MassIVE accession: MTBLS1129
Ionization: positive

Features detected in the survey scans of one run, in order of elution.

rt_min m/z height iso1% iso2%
3.33 651.445 4.9e3 - -
3.33 944.177 4.9e3 - -
3.33 819.358 4.4e3 - -
3.33 848.168 4.2e3 - -
3.33 944.283 4.0e3 - -
3.33 942.177 3.5e3 - -
3.33 713.835 3.4e3 123 -
3.33 726.397 3.3e3 - -
3.33 623.451 2.9e3 - -
3.33 591.645 2.8e3 - -
3.33 848.475 2.7e3 - -
3.33 954.851 2.4e3 92 -
3.34 664.747 1.3e4 - -
3.34 939.628 1.2e4 21 -
3.34 705.642 7.1e3 - -
3.34 772.694 5.7e3 - -
3.34 850.062 4.4e3 - -
3.34 714.058 4.2e3 - -
3.34 772.878 3.4e3 - -
3.34 909.456 2.9e3 - -
3.34 771.420 2.6e3 - -
3.34 590.958 3.4e3 - -
3.34 997.019 2.7e3 - -
3.34 803.191 2.6e3 - -
3.34 954.968 2.5e3 - -
3.35 870.190 4.0e3 - -
3.35 956.845 3.4e3 - -
3.35 924.639 3.2e3 - -
3.35 851.767 2.6e3 - -
3.35 240.150 1.3e4 - -
3.35 660.063 5.4e3 - -
3.35 839.460 4.8e3 - -
3.35 759.702 4.6e3 - -
3.35 885.933 3.6e3 - -
3.35 870.303 3.4e3 - -
3.35 713.726 2.9e3 - -
3.35 956.739 2.9e3 101 -
3.36 693.510 6.2e3 - -
3.36 725.320 3.9e3 - -
3.36 885.818 3.1e3 - -
